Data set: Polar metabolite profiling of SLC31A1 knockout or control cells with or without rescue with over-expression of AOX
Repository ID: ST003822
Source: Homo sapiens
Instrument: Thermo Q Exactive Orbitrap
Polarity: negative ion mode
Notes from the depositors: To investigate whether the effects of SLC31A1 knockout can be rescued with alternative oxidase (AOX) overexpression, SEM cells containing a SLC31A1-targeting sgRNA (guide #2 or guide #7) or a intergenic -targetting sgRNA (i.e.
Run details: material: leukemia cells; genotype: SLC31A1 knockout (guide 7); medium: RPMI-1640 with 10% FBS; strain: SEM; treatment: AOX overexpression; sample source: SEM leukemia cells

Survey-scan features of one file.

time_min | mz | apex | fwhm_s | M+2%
12.49 | 371.027 | 2.2e5 | 15 | -
12.49 | 339.047 | 1.5e5 | 14 | -
12.49 | 391.053 | 1.2e5 | 44 | -
12.49 | 341.016 | 1.2e5 | 18 | -
12.49 | 158.994 | 7.7e4 | 8 | -
12.49 | 169.008 | 7.5e4 | 72 | -
12.51 | 87.009 | 6.1e5 | 164 | -
12.51 | 261.026 | 4.2e5 | 28 | -
12.51 | 115.077 | 1.3e5 | 345 | -
12.51 | 199.008 | 8.8e4 | 59 | -
12.54 | 317.016 | 9.4e4 | 12 | -
12.56 | 427.055 | 8.8e5 | 26 | -
12.56 | 426.058 | 2.4e5 | 25 | -
12.56 | 197.978 | 7.9e4 | 11 | -
12.58 | 309.047 | 1.5e5 | 29 | -
12.59 | 387.058 | 2.3e5 | 20 | -
12.61 | 353.037 | 2.8e5 | 14 | -
12.61 | 361.042 | 4.7e5 | 17 | -
12.61 | 154.004 | 1.2e5 | 42 | -
12.61 | 151.040 | 6.9e4 | 108 | -
12.63 | 515.090 | 2.9e5 | 27 | -
12.63 | 567.123 | 8.1e4 | 18 | -
12.64 | 99.009 | 6.9e5 | 296 | -
12.64 | 381.032 | 1.8e5 | 11 | -
12.66 | 257.982 | 8.2e4 | 3 | -
12.66 | 495.081 | 7.6e4 | 25 | -
12.66 | 289.021 | 1.9e5 | 22 | -
12.68 | 579.029 | 7.0e4 | 12 | -
12.69 | 84.009 | 7.0e4 | 234 | -
12.71 | 369.009 | 1.3e5 | 18 | -
12.72 | 187.966 | 3.2e5 | 14 | -
12.72 | 143.976 | 1.8e5 | 12 | -
12.74 | 409.044 | 3.6e5 | 28 | -
12.74 | 349.031 | 2.6e5 | 17 | -
12.74 | 285.026 | 1.6e5 | 17 | -
12.74 | 231.051 | 1.2e5 | 20 | -
12.74 | 477.069 | 9.3e4 | 20 | -
12.74 | 238.870 | 7.2e4 | 15 | -
12.77 | 112.988 | 2.9e5 | 270 | -
12.77 | 345.059 | 9.6e4 | 10 | -
12.77 | 162.894 | 9.4e4 | 39 | -
12.79 | 240.871 | 7.7e4 | 24 | -
12.79 | 231.015 | 6.7e5 | 15 | -
12.79 | 159.030 | 6.4e5 | 14 | -
12.79 | 245.031 | 3.8e5 | 15 | -
12.79 | 189.041 | 1.1e5 | 46 | -
12.82 | 169.015 | 6.5e5 | 17 | -
12.82 | 493.064 | 1.0e5 | 31 | -
12.82 | 408.048 | 1.0e5 | 27 | -
12.82 | 153.991 | 8.0e4 | 9 | -
12.82 | 159.894 | 6.8e4 | 34 | -
12.84 | 424.055 | 9.2e4 | 28 | -
12.84 | 187.025 | 3.1e5 | 15 | -
12.84 | 397.044 | 1.4e5 | 23 | -
12.86 | 477.090 | 7.2e4 | 17 | -
12.87 | 257.982 | 1.9e5 | 3 | -
12.90 | 215.998 | 9.4e4 | 14 | -
12.92 | 379.034 | 2.1e5 | 14 | -
12.92 | 89.025 | 7.6e5 | 275 | -
12.92 | 157.014 | 2.5e5 | 15 | -
12.92 | 219.015 | 2.1e5 | 26 | -
12.92 | 73.030 | 2.0e5 | 34 | -
12.92 | 379.016 | 1.1e5 | 6 | -
12.92 | 124.988 | 9.2e4 | 19 | -
12.92 | 153.991 | 8.6e4 | 11 | -
12.94 | 581.101 | 7.6e4 | 45 | -
12.95 | 391.033 | 1.1e5 | 21 | -
12.95 | 297.047 | 9.8e4 | 26 | -
12.95 | 185.082 | 7.6e4 | 347 | -
12.97 | 210.986 | 1.4e5 | 15 | -
13.00 | 364.992 | 7.3e5 | 3 | -
13.00 | 259.985 | 3.7e5 | 3 | -
13.00 | 275.014 | 1.1e5 | 3 | -
13.00 | 362.994 | 9.2e4 | 3 | -
13.00 | 260.993 | 8.7e4 | 5 | -
13.00 | 148.986 | 8.2e4 | 22 | -
13.00 | 175.033 | 7.9e4 | 15 | -
13.00 | 350.976 | 7.9e4 | 5 | -
13.00 | 250.979 | 7.8e4 | 3 | -
13.05 | 307.031 | 5.2e5 | 11 | -
13.05 | 128.007 | 2.2e5 | 26 | -
13.05 | 157.015 | 1.7e5 | 34 | -
13.05 | 365.037 | 1.4e5 | 14 | -
13.05 | 659.094 | 1.4e5 | 12 | -
13.05 | 72.993 | 1.2e5 | 36 | -
13.08 | 292.978 | 1.2e5 | 15 | -
13.10 | 370.956 | 1.2e5 | 23 | -
13.10 | 293.052 | 1.1e5 | 27 | -
13.10 | 125.996 | 7.9e4 | 15 | -
13.13 | 367.053 | 2.5e5 | 28 | -
13.13 | 140.983 | 1.2e5 | 15 | -
13.15 | 257.982 | 2.0e5 | 3 | 24
13.15 | 101.061 | 7.8e4 | 341 | -
13.20 | 343.031 | 1.1e5 | 23 | -
13.20 | 320.035 | 7.3e4 | 15 | -
13.23 | 387.058 | 2.2e5 | 17 | -
13.25 | 319.032 | 5.2e5 | 21 | -
13.25 | 419.048 | 4.5e5 | 20 | -
13.28 | 265.021 | 8.4e4 | 14 | -
13.31 | 289.021 | 3.9e5 | 16 | -
13.31 | 373.042 | 2.6e5 | 19 | -
13.31 | 487.073 | 1.2e5 | 14 | -
13.31 | 345.059 | 1.0e5 | 12 | -
13.35 | 342.045 | 3.6e5 | 14 | -
13.36 | 240.052 | 3.4e5 | 11 | -
13.36 | 257.982 | 2.1e5 | 5 | -
13.36 | 216.052 | 1.3e5 | 12 | -
13.36 | 146.046 | 9.1e4 | 110 | -
13.36 | 364.028 | 8.7e4 | 12 | -
13.36 | 635.095 | 8.6e4 | 10 | -
13.36 | 286.021 | 7.2e4 | 15 | -
13.39 | 128.036 | 8.9e5 | 88 | -
13.39 | 227.020 | 2.4e5 | 19 | -
13.39 | 433.063 | 2.0e5 | 51 | -
13.39 | 159.528 | 1.1e5 | 14 | -
13.39 | 390.982 | 7.2e4 | 37 | -
13.41 | 355.052 | 1.0e5 | 12 | -
13.41 | 275.041 | 1.3e6 | 17 | -
13.41 | 197.010 | 3.3e5 | 23 | -
13.41 | 437.058 | 1.9e5 | 20 | -
13.44 | 479.069 | 2.0e5 | 37 | -
13.44 | 153.991 | 6.9e4 | 25 | -
13.49 | 331.031 | 3.6e5 | 65 | -
13.49 | 154.004 | 7.1e4 | 31 | -
13.51 | 257.982 | 1.1e5 | 3 | -
13.51 | 273.026 | 2.1e5 | 19 | -
13.59 | 445.063 | 1.0e5 | 34 | -
13.59 | 153.113 | 7.4e4 | 22 | -
13.62 | 259.010 | 2.0e5 | 15 | -
13.62 | 349.031 | 9.3e4 | 20 | -
13.66 | 393.032 | 1.1e5 | 19 | -
13.71 | 285.026 | 1.7e5 | 19 | -
13.72 | 369.009 | 7.7e4 | 15 | -
13.75 | 415.052 | 6.7e4 | 37 | -
13.77 | 395.048 | 8.8e4 | 16 | -
13.77 | 463.074 | 7.6e4 | 45 | -
13.80 | 229.977 | 1.0e5 | 36 | -
13.80 | 336.058 | 6.9e4 | 12 | -
13.82 | 271.010 | 1.8e5 | 18 | -
13.85 | 333.047 | 2.3e5 | 45 | -
13.85 | 359.063 | 9.8e4 | 25 | -
13.92 | 541.068 | 1.4e5 | 17 | -
13.93 | 275.041 | 6.8e5 | 11 | 1
13.93 | 169.015 | 1.7e5 | 16 | -
13.93 | 135.945 | 9.8e4 | 291 | -
13.95 | 377.037 | 7.1e4 | 25 | -
13.98 | 153.991 | 6.8e4 | 16 | -
14.00 | 257.982 | 8.0e4 | 6 | -
14.03 | 235.079 | 7.6e4 | 24 | -
14.08 | 254.982 | 1.3e5 | 14 | -
14.08 | 178.060 | 1.0e5 | 25 | -
14.11 | 131.083 | 3.7e5 | 22 | -
14.13 | 183.113 | 7.3e5 | 23 | -
14.13 | 91.022 | 5.3e5 | 421 | -
14.13 | 214.000 | 2.3e5 | 107 | -
14.16 | 195.087 | 1.7e5 | 26 | -
14.16 | 138.094 | 1.5e5 | 22 | -
14.16 | 170.010 | 9.3e4 | 123 | -
14.19 | 205.095 | 8.8e4 | 25 | -
14.24 | 116.929 | 2.8e5 | 85 | -
14.29 | 417.069 | 1.2e5 | 102 | -
14.31 | 194.906 | 2.5e5 | 109 | -
14.37 | 228.932 | 1.2e5 | 3 | -
14.37 | 257.982 | 8.0e4 | 2 | -
14.47 | 507.064 | 1.0e5 | 33 | -
14.55 | 373.042 | 9.1e4 | 15 | -
14.57 | 254.982 | 7.6e4 | 16 | -
14.65 | 412.956 | 3.7e5 | 17 | -
14.68 | 413.960 | 7.4e4 | 16 | -
14.70 | 366.971 | 6.7e4 | 26 | -
14.72 | 322.981 | 6.7e4 | 31 | -
14.76 | 127.004 | 5.5e5 | 11 | -
14.78 | 275.041 | 1.3e5 | 14 | -
14.78 | 444.948 | 1.3e5 | 16 | -
14.81 | 238.892 | 7.5e4 | 20 | -
14.83 | 213.982 | 4.4e5 | 23 | -
14.83 | 228.932 | 2.0e5 | 3 | -
14.83 | 257.982 | 1.1e5 | 3 | -
14.83 | 294.904 | 8.3e4 | 3 | -
14.88 | 128.036 | 7.1e5 | 11 | -
14.88 | 198.955 | 1.2e5 | 287 | -
14.91 | 258.921 | 2.1e5 | 212 | -
14.91 | 166.055 | 1.1e5 | 341 | -
14.96 | 289.057 | 7.6e4 | 10 | -
15.01 | 503.049 | 1.1e5 | 14 | -
15.03 | 382.966 | 7.5e4 | 23 | -
15.04 | 127.004 | 4.6e5 | 12 | -
15.09 | 141.002 | 1.1e5 | 20 | -
15.09 | 229.000 | 1.0e5 | 14 | -
15.17 | 479.069 | 1.0e5 | 39 | -
15.51 | 406.903 | 1.3e5 | 149 | -
15.53 | 128.036 | 7.8e5 | 34 | -
15.56 | 363.978 | 1.2e5 | 17 | -
15.66 | 128.036 | 7.3e5 | 17 | -
15.82 | 127.004 | 4.4e5 | 8 | -
15.84 | 232.925 | 1.2e5 | 148 | -
15.84 | 381.989 | 7.1e4 | 17 | -
15.87 | 75.009 | 3.6e5 | 136 | -
15.87 | 257.982 | 1.2e5 | 3 | -
16.02 | 80.965 | 5.7e5 | 23 | -
